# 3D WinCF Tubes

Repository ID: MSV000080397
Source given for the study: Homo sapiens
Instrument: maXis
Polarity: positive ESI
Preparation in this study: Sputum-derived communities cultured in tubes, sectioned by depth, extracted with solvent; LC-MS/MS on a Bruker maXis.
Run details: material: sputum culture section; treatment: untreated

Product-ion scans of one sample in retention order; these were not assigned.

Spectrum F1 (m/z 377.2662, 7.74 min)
78.896: 224 / 93.076: 286 / 94.074: 265 / 101.053: 245
107.006: 220 / 109.097: 229 / 111.121: 257 / 116.061: 314
119.082: 237 / 135.113: 396 / 142.103: 286 / 145.045: 237
154.938: 298 / 160.120: 241 / 182.084: 1000 / 183.087: 404
190.078: 233 / 209.106: 290 / 213.103: 265 / 317.184: 269
329.274: 224 / 362.358: 265

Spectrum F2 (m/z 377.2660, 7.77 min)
93.068: 343 / 95.048: 421 / 101.056: 436 / 108.086: 457
113.093: 586 / 118.075: 450 / 135.113: 428 / 174.226: 400
182.082: 872 / 184.072: 407 / 184.094: 314 / 195.091: 428
202.247: 364 / 227.102: 371 / 237.144: 407 / 279.179: 371
281.769: 393 / 305.111: 428 / 308.196: 514 / 319.319: 371
348.325: 329 / 377.268: 1000

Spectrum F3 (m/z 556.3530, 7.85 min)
154.128: 158 / 158.968: 165 / 167.982: 163 / 169.045: 282
185.077: 148 / 187.057: 332 / 199.062: 153 / 211.128: 887
239.163: 660 / 283.182: 148 / 314.153: 145 / 323.706: 190
357.188: 515 / 369.341: 360 / 385.232: 322 / 388.213: 158
409.290: 1000 / 410.296: 322 / 439.334: 145 / 493.286: 160
515.301: 173 / 556.355: 915

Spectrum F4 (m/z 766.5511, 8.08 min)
95.091: 153 / 121.098: 149 / 149.129: 149 / 164.008: 218
177.163: 141 / 184.073: 809 / 186.071: 198 / 195.001: 279
227.809: 130 / 247.245: 157 / 267.261: 136 / 341.307: 130
361.268: 124 / 423.316: 136 / 577.521: 1000 / 578.520: 440
579.526: 157 / 589.518: 136 / 625.517: 147 / 627.534: 440
757.000: 139 / 764.446: 151

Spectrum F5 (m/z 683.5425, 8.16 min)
184.072: 416 / 185.075: 39 / 264.270: 26 / 350.272: 32
350.307: 27 / 353.166: 22 / 353.265: 1000 / 354.268: 242
355.270: 23 / 378.337: 23 / 495.267: 34 / 521.457: 27
548.474: 22 / 551.326: 25 / 551.502: 43 / 552.499: 29
575.501: 34 / 576.494: 30 / 577.519: 208 / 578.521: 119
579.523: 30 / 642.441: 26

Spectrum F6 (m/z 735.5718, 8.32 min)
81.070: 31 / 86.098: 30 / 140.067: 31 / 152.835: 30
184.072: 585 / 185.078: 51 / 309.313: 28 / 325.217: 35
378.309: 33 / 379.282: 1000 / 380.285: 221 / 380.342: 36
382.286: 27 / 423.308: 29 / 511.116: 31 / 547.467: 38
549.461: 28 / 589.519: 28 / 591.536: 162 / 592.534: 92
697.472: 43 / 733.452: 32

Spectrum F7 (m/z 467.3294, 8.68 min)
89.060: 114 / 96.088: 141 / 105.065: 121 / 115.084: 136
137.073: 119 / 151.080: 134 / 152.074: 125 / 155.002: 119
165.048: 169 / 183.057: 235 / 199.053: 1000 / 212.086: 141
228.055: 145 / 237.092: 114 / 239.150: 125 / 267.167: 167
284.183: 119 / 295.209: 141 / 322.347: 149 / 352.306: 138
373.065: 125 / 399.202: 132

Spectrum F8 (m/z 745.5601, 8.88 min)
83.084: 68 / 123.115: 147 / 146.982: 71 / 164.007: 72
167.947: 54 / 184.072: 822 / 185.075: 82 / 265.254: 98
313.279: 96 / 383.302: 66 / 558.479: 71 / 559.488: 94
577.522: 110 / 601.526: 78 / 603.534: 1000 / 604.540: 432
605.542: 129 / 682.477: 80 / 683.475: 78 / 684.487: 105
741.802: 58 / 742.537: 107

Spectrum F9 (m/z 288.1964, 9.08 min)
105.880: 109 / 115.057: 117 / 146.009: 105 / 146.058: 212
147.065: 291 / 156.079: 107 / 174.050: 117 / 175.061: 1000
186.054: 524 / 188.070: 388 / 189.079: 122 / 190.080: 157
199.061: 101 / 200.073: 120 / 201.072: 101 / 202.080: 113
207.050: 107 / 242.127: 95 / 247.107: 85 / 247.132: 115
286.176: 272 / 288.199: 538

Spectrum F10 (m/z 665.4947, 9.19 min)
87.042: 101 / 131.063: 109 / 147.073: 111 / 184.073: 96
240.246: 106 / 253.264: 99 / 264.267: 102 / 265.273: 96
353.236: 124 / 407.249: 99 / 409.249: 178 / 411.364: 109
425.133: 99 / 431.366: 111 / 496.264: 96 / 503.504: 124
523.462: 154 / 551.329: 114 / 607.389: 107 / 663.494: 127
663.593: 98 / 665.499: 1000

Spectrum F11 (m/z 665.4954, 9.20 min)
90.053: 79 / 97.100: 141 / 109.098: 101 / 130.068: 86
147.015: 95 / 167.985: 100 / 215.131: 80 / 224.232: 88
227.129: 87 / 229.146: 84 / 250.261: 88 / 264.264: 221
283.272: 124 / 353.235: 99 / 502.523: 95 / 522.527: 93
551.318: 83 / 591.489: 95 / 662.427: 86 / 662.469: 79
663.478: 203 / 665.494: 1000

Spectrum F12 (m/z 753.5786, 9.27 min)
86.094: 71 / 115.029: 66 / 120.963: 72 / 164.006: 110
184.073: 1000 / 185.073: 92 / 239.231: 68 / 322.302: 64
325.275: 73 / 361.271: 88 / 551.500: 66 / 570.531: 88
571.523: 88 / 591.535: 70 / 611.479: 65 / 612.540: 151
613.514: 110 / 694.520: 167 / 695.511: 65 / 697.474: 69
750.569: 71 / 753.579: 96

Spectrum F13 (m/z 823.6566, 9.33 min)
118.104: 71 / 181.155: 91 / 184.072: 614 / 186.070: 121
355.214: 64 / 401.302: 78 / 423.322: 1000 / 423.386: 71
424.326: 366 / 425.325: 115 / 438.188: 69 / 441.335: 129
442.335: 96 / 593.434: 70 / 639.490: 92 / 740.069: 69
753.572: 95 / 756.561: 65 / 762.469: 64 / 763.508: 77
790.379: 67 / 821.556: 70

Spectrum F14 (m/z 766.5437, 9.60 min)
95.082: 131 / 120.963: 194 / 164.006: 163 / 176.125: 133
184.073: 1000 / 185.075: 163 / 186.077: 232 / 195.003: 177
209.074: 129 / 239.232: 150 / 577.517: 537 / 578.511: 308
603.532: 158 / 605.539: 145 / 623.507: 323 / 625.511: 239
626.520: 139 / 627.533: 377 / 628.532: 155 / 629.554: 162
764.524: 139 / 766.552: 160

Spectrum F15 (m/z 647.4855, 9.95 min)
91.052: 34 / 149.132: 36 / 161.095: 38 / 184.071: 54
252.266: 93 / 264.268: 135 / 265.270: 37 / 277.216: 43
295.234: 34 / 313.273: 65 / 314.280: 48 / 335.219: 116
336.232: 64 / 337.236: 67 / 391.245: 68 / 392.266: 33
630.623: 33 / 644.592: 47 / 645.469: 93 / 645.558: 57
645.602: 121 / 647.485: 1000

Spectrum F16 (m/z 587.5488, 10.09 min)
87.979: 105 / 120.081: 87 / 146.981: 113 / 149.134: 97
165.160: 87 / 170.128: 108 / 179.138: 104 / 191.999: 74
207.133: 99 / 210.079: 94 / 211.143: 88 / 217.191: 108
223.126: 83 / 259.201: 83 / 332.289: 104 / 367.336: 88
543.352: 83 / 584.505: 99 / 584.620: 79 / 585.572: 77
585.606: 80 / 587.548: 1000

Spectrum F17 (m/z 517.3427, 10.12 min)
105.067: 142 / 151.058: 113 / 173.078: 115 / 205.121: 117
224.154: 108 / 251.043: 321 / 251.079: 115 / 305.295: 106
307.107: 312 / 308.108: 244 / 308.146: 110 / 309.121: 155
310.107: 134 / 363.172: 1000 / 365.167: 125 / 381.323: 134
383.216: 136 / 386.273: 159 / 414.847: 106 / 416.359: 117
419.233: 176 / 515.318: 287

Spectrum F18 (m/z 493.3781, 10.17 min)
105.074: 121 / 150.107: 87 / 183.084: 98 / 229.207: 111
253.042: 154 / 254.043: 118 / 261.177: 89 / 298.288: 98
309.103: 133 / 310.121: 87 / 365.166: 171 / 366.162: 87
405.326: 1000 / 406.326: 344 / 432.982: 102 / 433.321: 714
434.325: 218 / 435.333: 98 / 451.332: 550 / 452.340: 212
454.331: 139 / 493.376: 128

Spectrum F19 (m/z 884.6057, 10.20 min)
83.045: 86 / 90.976: 78 / 133.078: 79 / 184.070: 98
191.143: 97 / 221.135: 107 / 270.109: 87 / 283.021: 81
283.226: 67 / 305.988: 140 / 307.000: 69 / 341.300: 69
565.472: 73 / 579.398: 68 / 589.567: 70 / 603.540: 133
604.546: 65 / 713.463: 68 / 851.630: 79 / 881.463: 107
882.483: 68 / 884.611: 1000

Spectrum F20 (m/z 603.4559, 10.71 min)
79.878: 149 / 87.040: 168 / 99.041: 140 / 109.097: 137
123.114: 235 / 134.091: 166 / 191.228: 166 / 223.215: 157
249.984: 140 / 252.120: 146 / 291.194: 164 / 291.223: 191
305.250: 140 / 319.220: 468 / 353.706: 151 / 377.258: 244
397.369: 186 / 437.377: 142 / 546.060: 144 / 560.429: 153
601.526: 517 / 603.462: 1000

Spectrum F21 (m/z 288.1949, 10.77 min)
83.083: 86 / 93.064: 96 / 133.048: 109 / 145.055: 91
146.058: 452 / 147.066: 191 / 148.067: 92 / 173.107: 88
175.060: 1000 / 176.065: 129 / 182.060: 129 / 186.022: 95
186.053: 927 / 187.055: 216 / 188.069: 351 / 189.095: 97
200.071: 96 / 200.112: 91 / 202.087: 143 / 285.182: 99
286.180: 280 / 288.194: 687

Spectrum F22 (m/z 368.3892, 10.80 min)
88.074: 185 / 90.912: 86 / 121.098: 113 / 130.155: 311
146.055: 95 / 184.890: 135 / 200.152: 122 / 213.106: 113
217.153: 133 / 231.119: 144 / 233.033: 131 / 255.938: 137
256.260: 293 / 272.142: 99 / 308.171: 95 / 312.327: 207
313.328: 131 / 314.336: 106 / 324.319: 135 / 325.343: 117
366.326: 137 / 368.391: 1000

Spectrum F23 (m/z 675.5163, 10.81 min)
99.043: 160 / 133.080: 157 / 166.086: 131 / 169.195: 177
190.012: 126 / 192.136: 143 / 225.218: 155 / 252.268: 234
264.231: 167 / 306.199: 148 / 313.268: 146 / 326.312: 131
371.738: 134 / 442.383: 146 / 472.405: 155 / 524.487: 160
530.289: 136 / 566.389: 155 / 620.521: 138 / 672.520: 141
673.501: 379 / 675.515: 1000

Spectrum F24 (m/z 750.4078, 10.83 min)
81.068: 97 / 87.045: 94 / 95.091: 115 / 117.089: 95
120.968: 126 / 133.092: 110 / 143.105: 121 / 164.005: 128
167.982: 94 / 184.074: 315 / 203.175: 112 / 207.124: 110
227.150: 100 / 421.233: 104 / 591.536: 123 / 615.530: 110
709.382: 1000 / 710.380: 479 / 711.379: 730 / 712.381: 328
747.489: 118 / 748.493: 196

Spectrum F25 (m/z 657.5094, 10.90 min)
90.975: 145 / 116.875: 126 / 117.090: 154 / 179.194: 115
183.149: 126 / 233.152: 123 / 269.976: 119 / 319.236: 137
335.262: 152 / 354.298: 117 / 386.259: 134 / 448.259: 137
476.859: 115 / 479.406: 130 / 512.422: 119 / 588.549: 229
589.494: 132 / 597.365: 119 / 618.406: 117 / 646.874: 123
655.490: 339 / 657.512: 1000

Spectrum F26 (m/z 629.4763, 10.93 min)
97.074: 67 / 109.099: 68 / 116.085: 67 / 133.086: 100
151.114: 72 / 155.173: 71 / 196.994: 77 / 211.207: 76
219.176: 82 / 261.218: 105 / 265.279: 69 / 291.201: 68
298.961: 73 / 308.041: 73 / 313.275: 128 / 313.329: 83
361.178: 71 / 375.249: 71 / 377.837: 67 / 603.579: 88
625.453: 83 / 629.473: 1000

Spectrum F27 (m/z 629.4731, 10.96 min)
95.081: 44 / 109.103: 55 / 117.070: 49 / 123.114: 47
133.087: 49 / 163.148: 102 / 166.086: 49 / 264.261: 66
264.311: 47 / 311.284: 45 / 313.300: 44 / 317.205: 70
335.253: 69 / 364.354: 42 / 373.240: 103 / 377.311: 44
408.068: 57 / 425.096: 45 / 437.368: 52 / 517.426: 42
627.490: 60 / 629.474: 1000

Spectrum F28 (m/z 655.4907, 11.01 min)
90.061: 125 / 95.089: 117 / 132.082: 127 / 135.115: 113
145.099: 123 / 185.136: 115 / 229.248: 117 / 233.211: 117
282.283: 127 / 314.276: 111 / 317.206: 188 / 335.258: 117
339.292: 169 / 375.250: 130 / 399.317: 106 / 411.251: 130
467.401: 117 / 520.374: 123 / 589.525: 136 / 616.422: 107
637.602: 106 / 655.488: 1000

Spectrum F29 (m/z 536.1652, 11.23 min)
147.065: 227 / 149.044: 154 / 167.054: 155 / 221.082: 130
225.038: 124 / 252.267: 166 / 262.252: 364 / 264.273: 165
281.050: 470 / 281.289: 152 / 282.050: 215 / 282.277: 624
283.281: 196 / 299.062: 1000 / 300.062: 417 / 341.016: 246
344.976: 458 / 345.976: 229 / 360.030: 143 / 415.036: 182
430.402: 152 / 431.406: 130

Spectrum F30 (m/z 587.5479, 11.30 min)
101.105: 140 / 139.154: 154 / 154.083: 120 / 162.994: 127
167.136: 127 / 192.142: 116 / 247.204: 138 / 262.254: 125
282.276: 120 / 285.035: 154 / 369.297: 107 / 386.234: 107
418.955: 149 / 459.340: 105 / 474.360: 105 / 528.401: 134
545.362: 105 / 553.561: 105 / 585.474: 109 / 585.559: 125
585.624: 122 / 587.549: 1000

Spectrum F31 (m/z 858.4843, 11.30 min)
111.049: 147 / 119.084: 853 / 120.087: 143 / 135.084: 131
157.128: 131 / 181.104: 143 / 213.220: 139 / 226.955: 220
233.102: 147 / 253.127: 131 / 296.119: 212 / 387.182: 241
413.205: 189 / 415.214: 291 / 427.250: 1000 / 428.251: 498
573.302: 158 / 574.308: 193 / 789.550: 141 / 841.465: 203
842.475: 139 / 855.585: 191

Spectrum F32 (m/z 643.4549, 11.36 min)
109.097: 158 / 115.078: 158 / 117.053: 202 / 133.085: 155
157.123: 164 / 178.107: 167 / 246.867: 149 / 252.265: 155
264.266: 155 / 283.266: 228 / 289.232: 158 / 316.073: 149
327.315: 196 / 374.245: 149 / 387.216: 170 / 422.364: 216
459.281: 155 / 607.484: 161 / 622.554: 155 / 640.946: 149
641.278: 158 / 643.454: 1000

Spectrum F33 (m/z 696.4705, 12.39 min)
87.041: 449 / 105.071: 145 / 117.087: 151 / 177.187: 153
216.918: 140 / 244.162: 173 / 247.113: 158 / 312.330: 138
333.264: 148 / 366.025: 161 / 367.335: 138 / 438.279: 151
459.237: 176 / 552.508: 171 / 560.502: 1000 / 560.586: 202
561.500: 186 / 562.507: 202 / 600.485: 151 / 652.559: 153
693.456: 166 / 694.619: 204

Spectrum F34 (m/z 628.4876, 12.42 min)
65.017: 175 / 87.039: 222 / 89.054: 182 / 90.974: 231
165.121: 157 / 174.149: 191 / 191.022: 203 / 211.860: 209
226.945: 185 / 340.359: 166 / 343.314: 172 / 355.064: 268
488.582: 166 / 513.260: 188 / 544.453: 182 / 560.503: 1000
561.506: 603 / 562.498: 182 / 587.506: 240 / 589.430: 191
594.508: 166 / 626.583: 188

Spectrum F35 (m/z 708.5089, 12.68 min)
184.069: 93 / 439.202: 59 / 495.265: 857 / 496.267: 145
551.149: 52 / 551.328: 970 / 551.462: 49 / 552.331: 391
553.329: 62 / 563.517: 54 / 602.158: 49 / 607.391: 1000
607.483: 74 / 608.282: 50 / 608.392: 445 / 609.396: 129
640.490: 65 / 663.059: 73 / 663.450: 814 / 664.454: 339
665.468: 58 / 708.517: 68
